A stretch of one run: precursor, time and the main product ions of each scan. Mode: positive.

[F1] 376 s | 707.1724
# mz	Relative intensity
707.1708	100
704.6856	9
703.6994	10
647.3972	3
585.5599	3
373.0890	3
362.0230	3
361.0182	5
359.0227	4
357.0597	7
356.0626	10
355.0605	9
301.0513	4
299.0499	4
286.9974	3
284.9972	4
225.0470	3
223.0464	5

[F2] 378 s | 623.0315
# mz	Relative intensity
623.0319	100
558.0147	29
541.0059	10
540.0041	86
477.9855	34
475.9900	17
457.9795	5
455.9825	17
415.9666	11
413.9704	13
393.9639	19
373.9568	4
353.9478	5
351.9519	7
331.9443	10
329.9485	4
289.9315	5
287.9359	4

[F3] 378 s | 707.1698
# mz	Relative intensity
707.1669	100
704.6915	12
703.6932	8
431.0809	4
373.0877	4
361.0200	9
360.0201	5
358.0592	4
357.0596	13
356.0587	9
355.0577	8
301.0500	10
299.0494	9
286.9940	5
285.0032	4
225.0448	4
224.0521	4
223.0453	7

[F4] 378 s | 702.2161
# mz	Relative intensity
700.6746	9
429.0831	29
372.0939	13
371.0976	18
360.0217	15
359.0201	46
357.0604	15
356.0624	28
355.0610	100
341.0061	9
312.2884	9
300.0520	15
299.0518	40
297.0731	9
284.9971	23
281.0387	13
225.0269	9
223.0486	34

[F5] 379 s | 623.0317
# mz	Relative intensity
623.0314	100
558.0156	30
541.0071	10
540.0041	87
477.9855	33
475.9894	19
457.9792	5
455.9831	18
415.9669	12
413.9719	10
395.9593	4
393.9642	20
353.9476	4
351.9503	7
331.9449	10
290.9154	4
289.9315	6
269.9231	4

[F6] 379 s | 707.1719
# mz	Relative intensity
707.1704	100
704.6774	15
703.7003	11
586.5624	5
431.0782	5
361.0191	6
360.0240	6
359.0148	7
358.0602	5
357.0596	13
356.0614	11
355.0601	8
311.2892	4
301.0457	5
299.0551	5
285.0001	7
225.0268	4
223.0480	6

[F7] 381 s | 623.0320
# mz	Relative intensity
623.0317	100
558.0148	27
541.0074	10
540.0040	79
477.9854	31
475.9904	18
457.9781	5
455.9833	16
415.9665	11
413.9707	13
393.9639	18
373.9573	4
353.9474	4
351.9517	7
331.9446	11
289.9319	6
269.9250	4
125.9655	3

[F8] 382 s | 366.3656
# mz	Relative intensity
366.3668	33
285.2861	20
284.2831	100
102.0638	4

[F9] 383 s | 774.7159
# mz	Relative intensity
774.7167	100
772.6992	11
772.6308	3
771.6848	3
771.5818	3
771.3848	2
710.6945	3
656.6464	3
655.6401	13
641.6292	5
437.1857	3

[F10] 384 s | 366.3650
# mz	Relative intensity
366.3655	23
285.2866	21
284.2829	100

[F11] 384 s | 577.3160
# mz	Relative intensity
577.3163	100
575.4908	4
575.4299	3
575.3828	3
575.3004	5
574.4120	3
549.3220	3
537.2692	3
536.2708	23
535.2678	68
533.2502	3
507.2829	7
447.2158	3
156.1168	3

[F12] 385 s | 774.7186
# mz	Relative intensity
774.7167	100
772.7350	11
772.6865	4
771.6688	4
771.5792	3
656.6438	5
655.6357	16
121.0374	4

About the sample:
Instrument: impact HD
Study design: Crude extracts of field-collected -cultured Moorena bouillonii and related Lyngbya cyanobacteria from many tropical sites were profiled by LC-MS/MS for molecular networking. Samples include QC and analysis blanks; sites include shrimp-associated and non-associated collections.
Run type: pooled QC
Project: Moorena bouillonii extracts
Keywords: Cyanobacterium, Moorena bouillonii
Repository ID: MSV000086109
